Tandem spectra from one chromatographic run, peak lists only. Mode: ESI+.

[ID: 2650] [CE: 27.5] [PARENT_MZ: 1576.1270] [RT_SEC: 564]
|mass|int|
|:---|:---|
|118.070|8|
|118.996|10|
|146.982|70|
|146.991|10|
|184.074|100|
|189.461|9|
|196.950|11|
|198.089|12|
|209.494|10|
|252.177|10|
|253.324|11|
|256.424|11|
|321.938|13|
|441.888|13|
|558.683|15|
|575.517|18|
|597.491|61|
|621.490|21|
|623.508|41|
|721.477|30|
|780.562|24|
|806.570|18|
$$$$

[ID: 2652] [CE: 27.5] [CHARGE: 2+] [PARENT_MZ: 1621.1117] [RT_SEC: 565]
|mass|int|
|:---|:---|
|455.918|28|
|547.595|31|
|597.487|73|
|623.505|57|
|721.486|52|
|747.486|44|
|780.547|58|
|784.591|83|
|806.570|100|
|807.575|77|
|1182.457|39|
|2208.390|47|
|2553.180|44|
$$$$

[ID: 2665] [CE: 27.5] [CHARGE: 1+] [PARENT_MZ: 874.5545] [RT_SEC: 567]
|mass|int|
|:---|:---|
|63.930|2|
|74.100|2|
|81.070|3|
|86.097|40|
|91.953|9|
|146.982|100|
|184.074|3|
|258.180|3|
|263.237|3|
|465.240|4|
|601.523|26|
|623.503|88|
|645.376|3|
|747.495|33|
|806.570|22|
$$$$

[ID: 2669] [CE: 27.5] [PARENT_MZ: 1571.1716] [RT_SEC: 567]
|mass|int|
|:---|:---|
|115.344|2|
|123.722|2|
|146.982|18|
|154.301|3|
|184.074|100|
|185.078|9|
|198.090|4|
|204.625|3|
|216.483|3|
|337.808|4|
|346.022|3|
|393.004|5|
|447.515|4|
|597.485|9|
|635.505|6|
|775.613|6|
$$$$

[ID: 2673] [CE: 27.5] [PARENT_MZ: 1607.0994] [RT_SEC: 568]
|mass|int|
|:---|:---|
|114.006|9|
|129.072|10|
|138.313|12|
|139.935|13|
|143.533|11|
|146.982|85|
|160.215|15|
|184.074|100|
|203.542|14|
|219.916|15|
|272.074|15|
|371.731|21|
|386.648|18|
|597.488|88|
|598.493|38|
|623.505|32|
|721.489|29|
|776.603|24|
|780.556|39|
|781.563|36|
|806.574|37|
|1034.751|20|
$$$$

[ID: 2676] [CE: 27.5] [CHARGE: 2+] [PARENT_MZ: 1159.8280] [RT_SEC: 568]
|mass|int|
|:---|:---|
|184.073|17|
|597.487|100|
|721.480|36|
|780.559|63|
|1288.823|17|
|1419.920|18|
$$$$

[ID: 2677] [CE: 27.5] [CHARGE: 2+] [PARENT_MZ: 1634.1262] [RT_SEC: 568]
|mass|int|
|:---|:---|
|223.932|46|
|467.281|48|
|592.537|73|
|623.505|74|
|721.484|83|
|775.603|68|
|781.554|100|
|806.570|77|
$$$$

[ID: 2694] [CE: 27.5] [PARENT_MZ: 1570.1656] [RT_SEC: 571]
|mass|int|
|:---|:---|
|125.000|3|
|146.982|3|
|184.074|100|
|185.078|9|
|186.078|3|
|198.090|2|
|209.917|1|
|239.722|1|
|247.635|1|
|294.680|1|
|312.604|1|
|329.047|1|
|374.207|1|
|570.550|2|
|592.537|2|
|728.770|1|
|751.810|1|
|864.045|2|
|1394.816|2|
$$$$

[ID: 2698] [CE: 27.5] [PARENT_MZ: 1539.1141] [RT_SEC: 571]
|mass|int|
|:---|:---|
|125.000|4|
|146.982|1|
|184.074|100|
|185.077|10|
|186.078|2|
|198.089|1|
|597.485|1|
$$$$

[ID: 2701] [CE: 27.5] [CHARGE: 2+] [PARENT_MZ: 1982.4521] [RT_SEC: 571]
|mass|int|
|:---|:---|
|329.342|23|
|508.124|46|
|592.536|60|
|623.506|48|
|624.506|38|
|647.506|69|
|648.507|44|
|668.909|28|
|716.522|65|
|775.599|100|
|776.594|49|
|777.625|29|
|780.560|38|
|806.568|41|
|807.565|39|
|830.573|67|
|831.576|53|
|1543.870|32|
|1600.560|31|
$$$$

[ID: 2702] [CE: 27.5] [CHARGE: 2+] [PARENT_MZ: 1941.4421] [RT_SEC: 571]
|mass|int|
|:---|:---|
|354.873|27|
|592.533|83|
|593.533|33|
|623.504|42|
|647.502|70|
|687.298|34|
|716.525|53|
|717.535|32|
|771.509|29|
|775.601|100|
|776.599|46|
|780.558|40|
|806.560|44|
|848.789|33|
|971.008|35|
|1237.235|32|
$$$$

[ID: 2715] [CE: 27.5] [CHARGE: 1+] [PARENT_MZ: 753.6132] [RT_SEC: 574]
|mass|int|
|:---|:---|
|86.097|3|
|125.001|1|
|184.074|100|
$$$$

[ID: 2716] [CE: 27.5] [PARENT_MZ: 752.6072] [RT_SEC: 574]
|mass|int|
|:---|:---|
|86.097|4|
|125.000|1|
|184.074|100|
$$$$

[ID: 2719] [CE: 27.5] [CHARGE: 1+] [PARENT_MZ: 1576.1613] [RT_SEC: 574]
|mass|int|
|:---|:---|
|112.016|1|
|119.056|1|
|125.000|2|
|126.412|1|
|126.719|1|
|146.982|1|
|184.074|100|
|185.079|2|
|292.606|2|
|357.866|2|
|647.497|3|
|913.482|2|
|1273.408|3|
|1306.057|2|
$$$$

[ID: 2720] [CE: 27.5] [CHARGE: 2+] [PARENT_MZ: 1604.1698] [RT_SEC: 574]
|mass|int|
|:---|:---|
|275.147|4|
|280.000|4|
|315.369|6|
|462.184|5|
|473.104|6|
|575.504|100|
|576.510|66|
|796.586|14|
|808.591|10|
|1197.699|6|
|2427.422|7|
$$$$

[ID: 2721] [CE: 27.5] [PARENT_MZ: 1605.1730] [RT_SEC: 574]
|mass|int|
|:---|:---|
|110.858|1|
|125.000|3|
|184.074|100|
|185.077|8|
|186.105|2|
|224.517|2|
|263.237|3|
|294.161|3|
|295.903|2|
|380.880|2|
|450.515|2|
|536.941|2|
|575.507|9|
|576.507|9|
|577.510|4|
|605.793|3|
|1497.524|3|
$$$$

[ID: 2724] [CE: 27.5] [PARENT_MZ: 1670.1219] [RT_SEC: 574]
|mass|int|
|:---|:---|
|115.892|4|
|133.141|4|
|146.982|8|
|171.583|6|
|184.074|100|
|195.771|5|
|209.243|6|
|222.025|5|
|295.808|6|
|462.997|8|
|581.384|6|
|773.725|7|
|1110.996|7|
|1193.519|8|
|1635.381|9|
$$$$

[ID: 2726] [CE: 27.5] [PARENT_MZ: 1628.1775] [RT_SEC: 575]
|mass|int|
|:---|:---|
|120.597|2|
|121.445|2|
|125.000|4|
|141.273|2|
|148.710|2|
|184.074|100|
|185.077|5|
|227.616|3|
|243.969|3|
|248.595|3|
|357.273|3|
|429.083|4|
|648.507|5|
|1328.690|5|
$$$$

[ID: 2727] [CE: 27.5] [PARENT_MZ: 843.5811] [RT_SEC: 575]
|mass|int|
|:---|:---|
|63.050|3|
|86.097|11|
|91.950|13|
|120.078|4|
|146.983|9|
|184.074|100|
|185.077|12|
|225.246|4|
|300.945|3|
|434.798|4|
|447.766|4|
|570.550|5|
|592.535|7|
|716.519|5|
|722.917|4|
|737.397|4|
$$$$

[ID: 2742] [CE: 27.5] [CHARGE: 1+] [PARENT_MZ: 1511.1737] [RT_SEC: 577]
|mass|int|
|:---|:---|
|104.107|1|
|125.000|3|
|184.074|100|
|185.078|1|
|198.090|2|
|753.618|3|
|758.576|2|
$$$$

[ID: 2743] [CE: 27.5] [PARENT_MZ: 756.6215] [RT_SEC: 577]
|mass|int|
|:---|:---|
|60.081|1|
|86.097|5|
|87.100|1|
|91.954|1|
|125.000|2|
|184.074|100|
|185.078|35|
|186.078|29|
|187.082|4|
$$$$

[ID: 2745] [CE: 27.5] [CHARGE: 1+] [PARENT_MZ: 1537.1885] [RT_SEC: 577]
|mass|int|
|:---|:---|
|125.000|3|
|184.074|100|
|198.090|2|
|753.616|2|
|784.588|2|
$$$$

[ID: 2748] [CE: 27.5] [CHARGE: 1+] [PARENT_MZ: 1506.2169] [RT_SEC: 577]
|mass|int|
|:---|:---|
|125.000|3|
|184.074|100|
|198.090|2|
|753.616|4|
$$$$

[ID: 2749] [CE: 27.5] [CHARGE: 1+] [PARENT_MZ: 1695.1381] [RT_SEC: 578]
|mass|int|
|:---|:---|
|125.000|4|
|146.982|2|
|184.074|100|
|623.506|3|
|624.504|2|
|747.505|1|
|748.505|1|
|807.587|1|
|808.587|4|
$$$$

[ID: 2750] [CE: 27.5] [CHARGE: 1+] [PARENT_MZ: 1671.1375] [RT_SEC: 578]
|mass|int|
|:---|:---|
|125.000|4|
|184.074|100|
|784.587|4|
$$$$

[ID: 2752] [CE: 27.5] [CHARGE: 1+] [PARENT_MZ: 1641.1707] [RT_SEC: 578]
|mass|int|
|:---|:---|
|125.000|3|
|184.074|100|
|185.077|5|
|753.621|2|
|754.625|1|
$$$$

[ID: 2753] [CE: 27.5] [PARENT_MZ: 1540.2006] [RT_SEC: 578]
|mass|int|
|:---|:---|
|125.000|3|
|184.074|100|
|185.077|14|
|186.079|5|
|198.090|1|
|785.591|1|
$$$$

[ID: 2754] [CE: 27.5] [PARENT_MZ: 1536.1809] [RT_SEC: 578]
|mass|int|
|:---|:---|
|125.000|3|
|184.074|100|
|185.078|2|
|198.090|2|
|784.581|2|
$$$$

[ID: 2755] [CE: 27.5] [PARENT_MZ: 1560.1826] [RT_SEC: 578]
|mass|int|
|:---|:---|
|125.000|4|
|146.982|2|
|184.074|100|
|185.077|1|
|198.089|1|
|289.944|1|
|388.980|1|
|523.124|1|
|593.533|2|
|623.504|3|
|624.512|2|
|716.527|1|
|747.501|2|
|808.584|3|
$$$$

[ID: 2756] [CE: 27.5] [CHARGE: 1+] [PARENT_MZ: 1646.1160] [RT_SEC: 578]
|mass|int|
|:---|:---|
|125.000|3|
|184.074|100|
|184.098|2|
|185.078|8|
|392.920|1|
|446.627|1|
|490.287|1|
|675.973|1|
|721.900|1|
|758.574|2|
$$$$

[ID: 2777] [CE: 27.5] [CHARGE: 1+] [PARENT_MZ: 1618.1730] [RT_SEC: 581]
|mass|int|
|:---|:---|
|125.000|3|
|184.074|100|
|185.077|3|
|198.090|2|
$$$$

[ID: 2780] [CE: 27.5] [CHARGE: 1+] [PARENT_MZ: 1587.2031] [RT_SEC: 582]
|mass|int|
|:---|:---|
|125.000|3|
|146.981|1|
|184.074|100|
|184.098|1|
|198.090|2|
|325.686|1|
|595.168|1|
|608.267|1|
|692.142|1|
|753.612|2|
|830.538|1|
|834.614|2|
$$$$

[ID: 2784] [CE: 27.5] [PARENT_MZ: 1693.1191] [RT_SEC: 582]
|mass|int|
|:---|:---|
|118.257|5|
|121.460|4|
|146.862|5|
|146.982|40|
|184.074|29|
|225.754|6|
|254.487|6|
|300.263|7|
|487.860|8|
|601.521|19|
|620.068|8|
|623.504|100|
|747.495|54|
|778.792|9|
|779.169|12|
|806.578|38|
$$$$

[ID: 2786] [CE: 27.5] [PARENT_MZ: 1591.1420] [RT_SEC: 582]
|mass|int|
|:---|:---|
|125.000|3|
|146.982|9|
|184.074|100|
|185.077|5|
|198.089|3|
|219.290|2|
|257.750|3|
|279.211|2|
|295.061|2|
|371.136|2|
|400.498|3|
|412.576|3|
|422.085|2|
|601.525|3|
|612.220|4|
|623.504|14|
|624.510|9|
|651.539|4|
|747.497|8|
|748.500|5|
|806.571|6|
|807.584|5|
$$$$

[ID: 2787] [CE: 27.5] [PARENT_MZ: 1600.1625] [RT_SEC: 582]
|mass|int|
|:---|:---|
|125.000|2|
|139.495|2|
|176.713|2|
|176.822|2|
|182.213|2|
|184.074|100|
|203.347|2|
|274.719|2|
|349.321|3|
|474.014|3|
|475.042|3|
|781.035|4|
|1037.222|3|
|1075.572|4|
$$$$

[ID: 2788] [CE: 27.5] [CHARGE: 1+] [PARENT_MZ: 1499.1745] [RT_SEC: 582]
|mass|int|
|:---|:---|
|125.000|4|
|135.996|3|
|184.074|100|
|220.189|3|
|390.832|4|
|441.425|3|
|550.028|4|
|695.189|4|
|1164.530|3|
$$$$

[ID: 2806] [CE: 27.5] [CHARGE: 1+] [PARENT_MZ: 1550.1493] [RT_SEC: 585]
|mass|int|
|:---|:---|
|116.906|1|
|121.103|1|
|125.000|3|
|146.982|1|
|172.782|1|
|178.360|1|
|184.074|100|
|204.013|1|
|242.615|1|
|335.574|1|
|416.809|1|
|713.058|2|
|766.567|2|
|784.585|3|
|1409.141|2|
$$$$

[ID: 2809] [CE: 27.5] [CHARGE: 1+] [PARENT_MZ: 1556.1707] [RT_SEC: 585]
|mass|int|
|:---|:---|
|125.000|3|
|129.882|1|
|146.983|1|
|156.990|1|
|170.312|1|
|184.074|100|
|185.077|2|
|198.091|2|
|230.960|2|
|346.027|2|
|381.324|2|
|422.312|2|
|779.170|2|
$$$$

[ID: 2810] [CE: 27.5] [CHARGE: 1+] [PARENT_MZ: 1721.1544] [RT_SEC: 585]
|mass|int|
|:---|:---|
|146.982|10|
|184.074|100|
|193.368|4|
|649.522|12|
|650.521|6|
|833.581|5|
|834.602|6|
|1073.205|6|
|1163.428|5|
|1166.309|5|
$$$$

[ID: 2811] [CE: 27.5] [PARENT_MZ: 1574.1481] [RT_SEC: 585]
|mass|int|
|:---|:---|
|115.870|2|
|142.134|2|
|146.982|9|
|150.656|2|
|183.040|3|
|184.074|100|
|212.189|3|
|253.782|4|
|256.999|4|
|284.742|3|
|346.673|4|
|351.577|4|
|454.896|4|
|457.445|4|
|468.481|4|
|595.426|4|
|623.504|6|
|1028.031|4|
|1321.788|5|
|1398.701|5|
$$$$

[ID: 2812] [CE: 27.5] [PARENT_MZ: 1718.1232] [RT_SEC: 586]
|mass|int|
|:---|:---|
|146.982|43|
|158.507|8|
|159.604|9|
|184.074|32|
|202.761|13|
|398.272|13|
|601.350|14|
|623.502|25|
|624.506|19|
|625.521|16|
|647.500|100|
|648.510|43|
|771.498|44|
|772.495|25|
|775.379|17|
|830.568|19|
|834.020|15|
|894.821|15|
|1493.981|18|
|1501.333|16|
|1506.463|18|
$$$$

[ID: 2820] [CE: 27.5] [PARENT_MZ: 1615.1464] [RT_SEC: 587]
|mass|int|
|:---|:---|
|146.982|100|
|184.074|90|
|198.089|18|
|391.857|14|
|592.528|15|
|597.111|17|
|597.486|21|
|617.562|17|
|623.505|82|
|624.505|67|
|646.566|18|
|647.498|96|
|648.507|55|
|673.523|34|
|747.496|51|
|748.505|22|
|772.509|19|
|806.577|34|
|807.576|27|
|830.567|23|
|928.267|18|
|990.115|17|
$$$$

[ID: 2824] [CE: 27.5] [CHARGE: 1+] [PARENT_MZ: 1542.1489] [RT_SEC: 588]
|mass|int|
|:---|:---|
|107.868|1|
|107.938|1|
|125.001|3|
|148.780|1|
|184.074|100|
|185.078|5|
|198.090|2|
|243.539|1|
|334.697|1|
|339.266|1|
|421.592|2|
|465.034|2|
|474.914|2|
|706.960|2|
|860.470|2|
|1242.149|2|
$$$$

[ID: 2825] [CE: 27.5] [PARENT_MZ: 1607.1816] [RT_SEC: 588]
|mass|int|
|:---|:---|
|125.000|3|
|139.653|2|
|146.982|3|
|159.938|2|
|184.074|100|
|185.077|5|
|787.000|4|
|974.369|4|
|1041.287|3|
$$$$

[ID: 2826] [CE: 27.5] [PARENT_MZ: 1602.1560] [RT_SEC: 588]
|mass|int|
|:---|:---|
|146.982|37|
|184.074|100|
|185.077|8|
|189.439|5|
|198.090|6|
|204.887|5|
|205.068|7|
|219.367|5|
|251.210|6|
|258.156|6|
|601.523|9|
|611.499|8|
|623.504|45|
|635.501|50|
|647.505|13|
|649.516|9|
|747.498|18|
|759.496|12|
|779.306|9|
|806.564|18|
|1110.114|8|
|1234.649|10|
$$$$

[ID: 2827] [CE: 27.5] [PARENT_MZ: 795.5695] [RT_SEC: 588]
|mass|int|
|:---|:---|
|67.054|3|
|69.070|3|
|81.015|3|
|86.097|34|
|87.100|4|
|91.948|5|
|91.954|18|
|95.086|4|
|99.118|3|
|146.982|100|
|147.986|5|
|184.074|73|
|185.077|10|
|186.078|10|
|590.522|16|
|611.490|5|
|612.508|39|
|661.148|3|
|736.498|7|
|741.057|3|
|778.339|3|
$$$$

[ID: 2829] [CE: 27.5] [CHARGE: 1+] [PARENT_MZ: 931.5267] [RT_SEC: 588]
|mass|int|
|:---|:---|
|91.953|21|
|218.258|4|
|286.958|4|
|286.965|2|
|286.991|100|
|305.002|5|
|349.214|3|
|485.203|4|
|587.340|3|
|667.110|3|
|931.531|24|
$$$$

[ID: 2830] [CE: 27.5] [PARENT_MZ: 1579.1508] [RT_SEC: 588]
|mass|int|
|:---|:---|
|113.851|5|
|136.871|5|
|146.982|26|
|170.175|5|
|178.622|6|
|184.074|100|
|199.328|8|
|273.560|7|
|276.869|7|
|298.112|6|
|321.284|7|
|329.156|8|
|349.368|8|
|549.224|8|
|562.310|9|
|611.504|14|
|623.507|13|
|624.505|14|
|630.523|9|
|697.772|10|
|806.561|14|
|1023.899|12|
$$$$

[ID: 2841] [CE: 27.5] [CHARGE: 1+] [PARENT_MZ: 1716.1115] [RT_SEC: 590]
|mass|int|
|:---|:---|
|121.658|23|
|137.307|27|
|146.982|86|
|258.638|36|
|511.230|50|
|623.500|100|
|635.506|47|
|646.558|54|
|649.524|62|
|659.489|47|
|770.559|51|
|808.354|48|
|907.899|57|
|1399.544|46|
$$$$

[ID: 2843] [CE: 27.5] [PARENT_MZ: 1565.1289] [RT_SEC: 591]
|mass|int|
|:---|:---|
|110.111|3|
|115.377|3|
|118.555|3|
|145.569|3|
|146.982|19|
|155.020|4|
|165.647|4|
|184.074|100|
|228.278|4|
|284.191|5|
|366.640|6|
|582.402|5|
|597.487|20|
|598.481|6|
|623.504|20|
|624.509|10|
|638.584|6|
|747.499|14|
|807.573|7|
$$$$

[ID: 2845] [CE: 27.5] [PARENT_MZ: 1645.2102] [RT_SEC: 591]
|mass|int|
|:---|:---|
|122.878|3|
|146.982|10|
|168.727|3|
|182.922|3|
|184.074|100|
|287.905|4|
|623.507|5|
|649.522|6|
|1118.470|5|
$$$$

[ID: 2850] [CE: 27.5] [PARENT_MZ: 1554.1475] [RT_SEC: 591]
|mass|int|
|:---|:---|
|146.982|9|
|184.074|100|
|191.807|5|
|273.033|7|
|330.072|7|
|372.298|6|
|432.317|7|
|498.872|6|
|507.674|15|
|711.415|7|
|983.562|8|
|1073.402|9|
$$$$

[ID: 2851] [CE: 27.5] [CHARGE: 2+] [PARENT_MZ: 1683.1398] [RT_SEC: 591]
|mass|int|
|:---|:---|
|231.967|44|
|275.606|42|
|314.620|40|
|349.035|51|
|386.490|45|
|534.803|54|
|635.509|66|
|636.507|66|
|715.099|59|
|747.495|100|
|770.550|60|
|807.436|60|
|807.578|93|
|3214.094|77|
$$$$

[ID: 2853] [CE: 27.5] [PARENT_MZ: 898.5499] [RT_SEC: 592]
|mass|int|
|:---|:---|
|68.943|8|
|81.065|7|
|86.097|28|
|91.950|30|
|146.982|38|
|514.066|9|
|520.899|9|
|625.520|17|
|647.497|100|
|669.945|8|
|677.187|9|
|713.504|9|
|771.498|25|
|830.564|17|
$$$$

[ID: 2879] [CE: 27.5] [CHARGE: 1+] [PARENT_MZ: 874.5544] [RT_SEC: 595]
|mass|int|
|:---|:---|
|64.963|2|
|71.073|2|
|72.957|2|
|86.097|34|
|91.953|10|
|146.982|79|
|164.991|2|
|184.074|3|
|188.009|3|
|313.273|4|
|407.272|2|
|410.299|3|
|491.256|5|
|601.523|15|
|623.503|100|
|747.496|27|
|806.460|2|
|806.574|20|
$$$$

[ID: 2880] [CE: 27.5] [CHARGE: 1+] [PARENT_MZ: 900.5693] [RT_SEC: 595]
|mass|int|
|:---|:---|
|86.097|38|
|91.951|20|
|100.083|5|
|146.982|69|
|184.200|4|
|265.114|5|
|386.029|5|
|502.530|5|
|627.534|19|
|635.502|5|
|649.518|100|
|773.512|27|
|832.589|22|
$$$$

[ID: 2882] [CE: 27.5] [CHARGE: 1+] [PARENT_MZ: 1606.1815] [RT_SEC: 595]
|mass|int|
|:---|:---|
|146.982|5|
|148.052|4|
|163.452|4|
|184.074|100|
|200.399|4|
|225.427|4|
|249.888|6|
|364.194|6|
|476.714|6|
|515.202|6|
|1083.539|7|
$$$$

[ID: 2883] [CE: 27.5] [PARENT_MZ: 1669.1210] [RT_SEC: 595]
|mass|int|
|:---|:---|
|126.492|12|
|146.982|50|
|184.074|64|
|230.082|16|
|623.503|100|
|747.498|50|
|792.430|21|
|866.459|23|
|1486.172|32|
$$$$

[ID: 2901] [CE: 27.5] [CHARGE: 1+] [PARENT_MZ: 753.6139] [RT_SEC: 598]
|mass|int|
|:---|:---|
|86.097|3|
|184.074|100|
$$$$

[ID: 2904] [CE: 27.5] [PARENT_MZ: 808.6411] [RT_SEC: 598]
|mass|int|
|:---|:---|
|60.081|1|
|86.097|5|
|125.000|2|
|146.982|1|
|184.074|100|
|185.078|2|
$$$$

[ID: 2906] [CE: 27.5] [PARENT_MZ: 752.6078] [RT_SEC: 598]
|mass|int|
|:---|:---|
|57.070|1|
|71.086|1|
|85.102|1|
|86.097|4|
|91.954|2|
|184.074|100|
$$$$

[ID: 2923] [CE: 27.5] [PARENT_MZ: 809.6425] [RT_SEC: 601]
|mass|int|
|:---|:---|
|86.097|4|
|125.000|2|
|184.074|100|
|185.077|13|
$$$$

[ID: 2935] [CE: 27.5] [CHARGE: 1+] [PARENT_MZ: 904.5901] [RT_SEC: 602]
|mass|int|
|:---|:---|
|76.080|28|
|91.950|100|
|187.152|32|
|289.258|34|
|298.155|37|
|423.954|33|
|712.657|38|
$$$$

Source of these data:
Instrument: Thermo Q Exactive Orbitrap
Study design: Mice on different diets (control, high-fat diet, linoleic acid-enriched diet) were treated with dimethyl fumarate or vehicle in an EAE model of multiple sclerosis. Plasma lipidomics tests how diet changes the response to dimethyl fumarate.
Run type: pooled QC
Run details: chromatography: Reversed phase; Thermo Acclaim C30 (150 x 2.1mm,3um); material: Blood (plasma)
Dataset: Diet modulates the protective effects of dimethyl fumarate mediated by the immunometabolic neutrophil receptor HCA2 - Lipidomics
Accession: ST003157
